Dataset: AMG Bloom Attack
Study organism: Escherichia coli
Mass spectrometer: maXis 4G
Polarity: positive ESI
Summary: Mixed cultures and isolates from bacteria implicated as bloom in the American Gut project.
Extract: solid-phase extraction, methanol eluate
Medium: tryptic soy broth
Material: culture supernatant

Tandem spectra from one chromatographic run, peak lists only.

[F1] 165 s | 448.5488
84.0036 232
86.0541 250
98.0127 66
101.0224 173
116.0141 999
120.0227 398
125.9939 92
127.0268 37
129.0033 35
136.0108 159
137.0107 69
167.0370 64
171.0665 417
195.0163 78
199.0471 192
214.0332 52
215.0388 35
217.0290 245
218.0310 74
226.0092 66
226.9948 185
229.0433 113
230.0457 43
235.0326 63
236.0335 38
242.0307 36
245.0107 122
246.0114 39
261.0382 43
292.0253 42
314.0344 43
342.0157 229
343.0200 78
384.0456 65
399.0117 40
427.0638 82

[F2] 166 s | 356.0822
84.0379 61
86.0552 236
98.0480 98
116.0138 79
120.0232 44
125.0600 79
129.0388 37
132.0383 49
154.0114 81
154.0848 903
155.0103 46
155.0857 70
184.9699 31
194.0243 63
195.0586 40
195.9853 34
197.0582 45
197.0737 36
198.0260 59
211.0147 32
211.0793 358
222.9798 38
229.0103 36
237.0111 42
239.0588 361
243.0525 999
243.1050 32
244.0551 129
245.9807 34
335.9937 34
336.9709 43
337.9889 43
338.0276 32
354.0200 43
354.0547 35
356.0826 786

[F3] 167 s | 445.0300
86.0548 92
91.0096 30
116.0147 65
118.9885 29
120.0227 96
127.0256 100
132.0390 26
136.0096 999
137.0112 93
155.0054 163
156.0091 30
183.0602 24
217.0290 250
218.0314 32
229.0449 513
230.0459 62
233.0182 23
235.0305 543
236.0341 58
245.0095 234
246.0114 28
252.0128 34
263.0110 131
264.0149 31
286.0381 129
302.0021 20
337.0619 28
342.0160 29
360.0174 43
371.0283 25
383.0441 450
384.0475 125
385.0477 25
399.0104 286
400.0138 59

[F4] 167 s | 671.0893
98.0127 25
120.0226 122
125.9938 40
171.0667 40
195.0194 28
199.0477 30
217.0291 175
218.0311 22
245.0104 94
263.0129 31
279.0362 110
296.0549 23
342.0172 22
360.0188 33
376.0421 89
377.0439 22
473.0483 999
474.0510 270
475.0527 33
671.0894 74

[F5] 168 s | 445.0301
86.0545 61
91.0106 43
116.0144 45
118.9919 47
120.0226 141
127.0252 127
136.0101 999
137.0125 82
155.0068 182
156.0091 21
183.0600 40
217.0289 265
218.0315 46
229.0444 656
230.0475 65
233.0147 20
235.0307 585
236.0324 77
245.0106 288
246.0111 43
254.0252 28
263.0132 170
264.0181 37
286.0381 140
287.0402 31
337.0614 33
342.0150 28
360.0205 51
371.0273 33
383.0436 634
384.0485 116
399.0106 333
400.0128 70
407.9981 20

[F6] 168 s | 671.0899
98.0127 20
120.0230 121
125.9938 38
171.0668 34
195.0190 28
199.0493 24
217.0293 168
218.0317 23
245.0103 96
263.0124 33
279.0364 102
296.0558 26
342.0160 22
360.0185 27
376.0417 85
473.0487 999
474.0513 281
475.0534 32
671.0911 74

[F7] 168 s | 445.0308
86.0540 79
91.0109 35
116.0139 48
118.9924 49
120.0231 84
127.0252 118
136.0099 999
137.0130 85
155.0067 186
156.0072 26
183.0614 26
217.0290 250
218.0328 26
229.0442 619
230.0477 74
235.0306 526
236.0331 91
245.0100 188
246.0156 38
252.0141 27
263.0131 199
264.0149 30
286.0377 120
302.0053 28
337.0626 30
342.0169 20
360.0203 41
371.0248 20
383.0440 508
384.0476 120
399.0113 300
400.0146 75

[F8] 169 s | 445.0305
86.0550 70
91.0100 34
116.0140 66
118.9904 58
120.0225 145
127.0248 139
136.0102 999
137.0123 60
155.0078 164
183.0629 37
217.0297 272
218.0334 34
229.0449 560
230.0453 77
235.0319 482
236.0362 62
245.0110 157
246.0122 37
252.0124 23
260.9991 33
263.0122 166
264.0170 27
286.0382 124
287.0417 31
337.0661 25
342.0216 24
360.0222 29
371.0361 28
383.0450 454
384.0482 84
385.0450 22
399.0114 263
400.0092 70
417.0166 29

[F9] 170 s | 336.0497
86.0543 637
87.0636 54
91.0107 30
98.0126 109
103.0053 45
120.0229 999
121.0263 51
125.9946 70
132.0365 272
133.0378 28
144.9264 20
166.0130 48
167.0343 93
169.0567 40
171.0677 275
183.0429 330
187.9863 34
193.0437 21
195.0182 270
197.0374 46
199.0462 160
199.0902 38
210.0106 31
212.0383 23
217.0322 101
245.0105 66
263.0152 27
265.9986 21
279.0350 92
280.0341 43
294.0410 67
296.0523 193
297.0275 27
297.0594 24
314.0334 53
316.9519 22

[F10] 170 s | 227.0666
84.0070 12
86.0550 503
86.9891 15
87.0581 36
96.9952 18
111.9870 13
114.0363 151
119.9846 18
122.0120 11
123.0235 11
125.9827 11
130.0008 13
135.0542 10
141.0345 16
141.9982 13
154.0848 137
156.0034 21
171.0345 32
180.0018 12
182.0678 161
183.0690 29
192.9789 11
199.0855 170
200.0846 15
201.0252 10
208.0511 20
211.0045 15
212.0192 17
227.0668 999

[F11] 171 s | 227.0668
86.0554 508
87.0589 25
112.0594 13
114.0358 68
115.0394 20
121.0066 12
125.0140 20
154.0850 100
155.0883 28
171.0396 10
181.0082 15
182.0679 158
183.0061 15
183.0692 40
199.0852 132
200.0924 28
202.9667 10
211.0033 13
227.0678 999

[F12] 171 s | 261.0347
84.9993 31
86.0555 205
91.0090 39
103.0046 32
105.0191 70
106.9969 22
112.9813 33
113.9870 21
114.0353 66
120.0231 999
121.0253 55
129.0058 22
132.0161 60
188.0548 103
216.0358 115
233.0548 195
234.0603 26
261.0349 747

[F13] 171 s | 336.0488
84.0405 58
86.0546 485
98.0107 55
106.9981 205
116.0138 70
120.0224 999
121.0256 55
125.9931 117
129.0394 69
132.0384 371
136.0186 72
153.9854 61
167.0350 120
167.9710 99
171.0657 422
180.0182 65
183.0456 225
186.9961 58
187.9792 61
190.9914 70
195.0210 92
197.0288 72
198.9912 65
199.0498 316
217.0292 114
218.9962 79
229.0518 52
233.0078 156
234.0124 648
245.0119 77
247.0245 52
263.0097 52
280.0433 72
290.0445 58
296.0539 200
314.0347 83

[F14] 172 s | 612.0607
84.0041 60
86.0547 138
101.0228 87
118.0295 93
120.0235 172
169.0520 145
171.0677 283
173.9829 745
174.9851 79
195.0189 89
197.0343 170
199.0138 153
199.0491 632
200.0520 77
217.0306 199
226.9945 290
229.0078 74
229.0447 92
230.0043 57
244.9973 837
245.9999 91
259.0316 322
260.0360 60
287.0134 999
288.0161 151
296.0547 132
298.0698 205
326.0173 58
342.0176 168
344.0176 687
345.0198 135
395.0764 122
427.0664 55
455.0486 123
583.0462 361
584.0494 128

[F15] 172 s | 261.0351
84.9988 31
86.0548 249
87.0571 36
103.0031 31
112.9808 64
114.0375 80
117.0098 20
120.0226 999
121.0259 60
129.0077 26
132.0218 24
136.0114 27
146.0243 26
155.0017 26
170.0224 24
186.0002 32
188.0541 233
216.0320 121
233.0550 121
234.0545 62
244.0204 24
261.0362 594

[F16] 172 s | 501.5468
86.0551 436
87.0568 35
120.0228 230
121.0273 29
127.0255 155
136.0109 553
137.0126 62
155.0076 228
183.0627 80
185.0764 564
186.0805 67
188.0563 34
213.0586 520
214.0575 62
217.0302 249
218.0329 66
229.0452 999
230.0497 83
233.0191 72
245.0116 199
246.0116 29
260.9968 76
268.0363 36
273.0296 39
286.0385 183
287.0441 38
302.0062 37
376.0395 75
380.0172 49
383.0471 543
384.0481 137
399.0113 258
400.0170 51
407.9956 55
473.0528 32
478.0459 39

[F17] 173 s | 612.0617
84.0030 47
86.0555 143
101.0209 51
118.0293 71
119.0028 46
120.0235 191
125.9942 45
146.0017 57
169.0515 98
171.0670 179
173.9835 999
174.9868 129
195.0210 69
197.0341 171
199.0141 77
199.0492 377
217.0291 170
226.9945 145
229.0459 53
230.0031 60
244.9987 410
245.9988 45
259.0317 335
260.0360 58
287.0136 626
288.0177 112
296.0524 57
298.0704 118
342.0169 153
344.0175 404
345.0190 63
395.0738 56
427.0667 43
455.0472 88
583.0479 191
584.0504 64

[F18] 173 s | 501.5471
86.0548 527
116.0145 59
120.0239 154
127.0262 161
136.0101 508
137.0133 82
155.0079 215
171.0691 44
183.0637 51
185.0771 438
186.0800 91
211.0402 43
213.0585 386
214.0612 64
217.0296 230
218.0341 77
229.0458 999
230.0469 101
233.0166 99
235.0319 41
245.0113 136
246.0168 46
252.0142 42
261.0002 86
263.0125 44
270.0179 35
286.0402 159
337.0641 45
358.0435 38
376.0443 95
383.0467 502
384.0515 125
399.0133 185
400.0179 43
407.9977 56
473.0404 54

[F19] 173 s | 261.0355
84.0142 31
86.0547 401
94.9968 31
105.0181 29
114.0381 71
120.0242 999
121.0256 97
122.0760 36
123.0329 31
125.0053 40
128.0025 31
129.0079 28
130.0025 83
131.0067 28
136.0110 90
145.0175 28
146.0285 65
154.0181 40
157.0099 31
164.0148 39
170.0219 51
188.0518 249
190.0472 40
196.0160 31
198.0350 59
199.9209 32
200.0606 42
205.9937 74
206.9969 37
216.0381 110
219.9934 39
222.0536 32
233.0544 381
234.0926 34
245.9783 31
261.0326 905

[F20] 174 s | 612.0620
86.0549 135
101.0216 47
116.0140 94
118.0310 47
120.0236 252
146.0031 66
169.0509 136
171.0685 245
173.9828 999
174.9848 91
183.0617 53
195.0199 123
197.0356 115
199.0140 94
199.0496 297
215.0335 64
217.0293 202
226.9946 141
229.0076 46
229.0475 122
230.0028 186
244.9987 416
246.0098 49
259.0322 304
287.0129 686
288.0145 103
296.0536 82
298.0650 84
326.0520 54
342.0202 92
344.0190 321
345.0195 93
455.0457 106
555.0607 52
583.0471 240
584.0564 45

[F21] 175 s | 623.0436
86.0555 152
120.0239 56
156.0286 48
167.0025 55
171.0677 46
183.0621 95
184.0222 53
212.0021 199
213.0577 52
217.0302 76
226.9967 51
229.0454 999
230.0063 71
230.0480 125
231.0555 36
245.0122 86
245.8202 57
281.0166 187
308.9996 144
326.0584 33
343.0310 48
344.0173 81
345.0198 37
377.9835 45
395.0043 167
396.0074 36
423.0227 38
440.0428 139
441.0348 42
447.0061 44
492.0101 43
583.0461 54
584.0486 36
606.0255 160
607.0304 64
623.0430 59

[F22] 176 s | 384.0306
84.0415 47
86.0545 483
105.0220 62
120.0250 76
126.0348 51
127.0319 71
142.0173 48
150.9646 37
153.9821 50
154.0141 354
156.0277 63
162.0073 44
184.0074 41
192.0106 54
199.0498 40
203.0395 36
205.9713 46
207.0149 82
214.9917 40
215.0362 863
234.9947 36
239.0264 283
241.0773 40
244.0526 41
247.9764 35
267.0068 999
268.0081 347
269.0650 60
300.0174 57
301.0157 40
338.0507 102
363.9775 36
366.0356 47
368.0686 37
381.9722 33
382.0555 38

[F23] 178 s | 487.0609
86.0561 39
98.0461 38
105.0192 96
114.9979 45
116.0150 100
116.9883 34
120.0243 143
127.0275 40
130.0063 52
132.0182 490
133.0212 88
144.0119 60
146.0228 54
155.0153 40
188.0533 702
189.0563 88
211.0452 53
215.0364 999
216.0384 150
229.0300 135
230.0289 30
245.0480 262
246.0530 57
257.0102 38
272.0355 59
273.0012 46
273.0312 619
274.0412 54
298.0233 39
370.0442 43
374.0296 550
375.0348 118
441.0265 36
441.0787 47
469.0602 37
487.0595 460

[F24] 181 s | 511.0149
130.0038 448
131.0059 34
157.9852 23
227.0108 686
228.0144 98
229.0470 193
254.9927 999
255.9944 139
282.9745 452
283.9763 61
379.9821 62

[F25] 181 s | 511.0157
130.0038 271
131.0058 24
157.9838 28
227.0112 528
228.0128 64
229.0471 173
254.9930 999
255.9962 141
282.9750 450
283.9778 71
379.9836 70
380.9824 21

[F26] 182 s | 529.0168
86.0562 20
120.0239 21
130.0036 398
131.0077 32
157.9858 28
227.0111 763
228.0133 133
229.0470 295
230.0495 34
254.9932 999
255.9948 151
282.9746 612
283.9782 99
379.9834 124
380.9865 29

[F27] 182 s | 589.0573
86.0560 75
116.0160 28
132.9767 37
133.9600 33
148.0414 30
150.9795 331
151.9635 77
152.9678 22
162.9740 159
163.9756 22
177.0192 25
183.0618 36
183.9896 267
184.9940 27
195.0189 22
219.0093 203
220.0069 27
229.0477 315
230.0053 22
230.0518 24
236.0284 397
237.0184 37
245.0029 58
264.0103 332
265.0120 49
318.9945 70
319.9975 20
326.0544 999
327.0568 163
346.9758 47
359.9870 23
361.0175 22

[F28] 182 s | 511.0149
84.0050 22
86.0554 27
116.0152 21
120.0238 23
130.0037 275
217.0298 23
227.0113 486
228.0140 75
229.0469 201
230.0505 46
245.0012 31
254.9930 999
255.9961 165
256.9972 22
282.9747 441
283.9752 72
379.9815 75

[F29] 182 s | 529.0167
84.0044 21
86.0549 29
116.0149 25
120.0250 34
130.0042 390
131.0056 58
134.0346 35
155.0077 40
157.9877 38
175.9823 20
209.0091 29
227.0114 757
228.0141 154
229.0471 372
230.0530 44
245.0119 21
254.9518 23
254.9935 999
255.9970 192
256.9956 28
282.9754 702
283.9799 77
379.9821 103
380.9886 43
502.0687 20
511.0164 23

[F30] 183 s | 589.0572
86.0547 82
116.0187 48
120.0236 62
125.9973 39
132.9782 52
133.9588 46
148.0415 46
150.9801 373
151.9618 73
151.9823 77
155.0074 36
162.9756 100
177.0213 50
183.0617 32
183.9883 367
184.9973 38
195.0225 52
215.0382 59
219.0103 325
223.0347 32
229.0473 255
230.0608 36
236.0295 324
237.0145 72
244.0146 46
244.9981 56
264.0113 418
265.0126 51
284.9879 34
318.9923 101
326.0543 999
327.0569 285
328.0603 49
346.9734 57
359.9992 33
469.0193 38

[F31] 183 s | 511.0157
84.0046 37
86.0553 77
116.0194 64
120.0235 63
130.0047 545
147.9941 31
166.0082 30
171.0686 40
199.0549 39
209.0074 34
212.0334 31
217.0324 54
222.0288 36
227.0117 884
228.0149 132
229.0475 307
230.0526 32
239.0248 31
244.9738 32
244.9994 140
254.9933 999
255.9931 176
281.0118 34
282.9750 362
283.9791 76
318.9766 34
319.0256 36
364.0116 40
379.9737 90
389.9962 36
415.9825 41
455.0576 34
507.9648 32
508.0187 30
508.9972 32
511.0175 30

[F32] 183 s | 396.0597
86.0555 127
89.0184 47
116.0180 93
117.0189 50
120.0227 75
126.0313 102
154.0126 135
154.0525 46
158.0226 49
167.9943 46
185.0197 351
194.0255 231
195.0012 160
196.0017 70
211.0449 49
212.0195 999
213.0177 100
222.9853 64
223.0402 450
223.9819 49
224.0414 71
229.0482 776
230.0437 66
235.0089 74
236.0344 60
239.9980 67
265.0329 49
269.0226 80
279.0069 121
283.9930 65
308.0298 49
325.0529 167
326.0478 54
353.0324 479
354.0366 83
394.0353 58

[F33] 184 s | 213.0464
79.0197 23
87.0539 43
93.0270 18
113.9896 23
116.9295 21
121.0114 24
140.0738 25
183.0696 24
186.0006 18
211.0656 15
213.0466 999

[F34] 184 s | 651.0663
86.0553 77
116.0158 20
120.0238 38
129.9897 43
147.0065 112
169.0541 42
183.0652 28
185.0796 23
195.0202 33
215.0397 62
217.0355 25
226.9986 69
229.0497 73
244.0148 999
245.0158 211
246.0240 25
309.0333 114
310.0384 26
344.0222 21
354.0661 23
383.0542 20
408.0599 60
440.0464 115

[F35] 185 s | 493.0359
86.0566 27
116.0173 24
120.0241 27
124.0153 53
136.0141 35
137.9884 70
138.9913 24
140.0014 24
150.9942 21
151.9991 31
154.0501 55
182.0322 31
194.0265 999
195.0302 134
196.0332 31
215.0385 79
223.0401 551
224.0421 76
229.0469 148
244.0191 21
251.0237 76
269.0260 156
270.0266 44
279.0034 659
280.0057 65
348.0291 185
349.0342 43
376.0092 238
377.0134 42
447.0513 96
448.0497 36
475.0350 40
493.0327 123

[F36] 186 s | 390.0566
86.0566 86
105.0207 61
115.0010 27
117.0037 29
118.0088 44
119.0179 31
120.0248 315
121.0277 29
129.0078 26
130.0040 107
131.0120 32
132.0192 521
133.0215 37
143.0179 24
144.0144 25
146.0285 26
159.0323 22
174.0480 23
188.0556 960
189.0576 155
217.0673 32
231.0412 69
245.0515 166
246.0530 35
273.0323 373
274.0346 75
277.0259 999
278.0300 113
390.0565 597

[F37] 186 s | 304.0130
86.0562 103
91.0072 53
105.0188 196
120.0331 52
128.9747 52
131.0214 66
132.0163 127
143.0145 70
146.0278 175
153.9973 61
156.0095 83
156.9875 63
164.0418 55
169.9812 86
170.9876 330
174.1310 56
182.0235 60
186.0063 60
187.0173 77
188.0583 327
204.9576 55
229.9758 999
230.0590 66
230.9780 155
231.0234 52
234.0355 255
240.0212 85
243.9809 63
258.0258 97
258.9874 74
259.0293 92
260.9840 56
285.0120 80
286.0130 230
287.0159 128
304.0117 589

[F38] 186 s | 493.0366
86.0579 84
116.0165 154
124.0190 95
136.0139 132
137.9925 74
151.9888 45
154.0496 154
181.0143 51
183.0229 46
187.9842 59
194.0268 999
195.0315 171
215.0423 98
221.0254 59
223.0399 682
224.0428 125
229.0083 46
229.0485 389
230.0495 61
235.0018 58
251.0270 76
263.0216 61
265.9738 49
269.0250 125
270.0351 51
279.0032 521
280.0045 55
281.0007 55
304.0464 66
348.0322 253
349.0372 128
376.0091 253
377.0237 87
447.0526 132
448.0591 56
493.0371 137

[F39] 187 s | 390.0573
86.0565 58
91.0110 30
105.0217 36
115.0009 21
117.0137 25
120.0246 251
129.0123 28
130.0053 94
132.0187 409
133.0225 31
143.0192 42
144.0152 28
145.0309 26
159.0333 41
171.0376 22
188.0563 862
189.0598 74
231.0090 29
231.0423 64
245.0509 249
246.0549 37
273.0328 408
274.0340 36
277.0263 999
278.0295 97
390.0587 599

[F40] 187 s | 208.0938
85.0268 72
94.0190 61
97.0572 50
104.9876 48
115.0590 999
116.0498 64
117.0363 106
117.0559 88
121.0207 69
123.0319 56
130.9753 77
132.9581 69
133.0123 61
134.0000 53
134.0191 53
135.0247 117
150.0248 74
151.0722 48
152.9946 72
153.0319 213
163.0492 66
166.9175 50
167.0292 56
172.9680 53
173.0710 85
176.0093 48
179.0147 109
183.0613 58
188.9924 93
189.9482 48
191.0761 473
191.1602 98
192.0720 194
198.8348 48
204.9148 64
205.0391 58
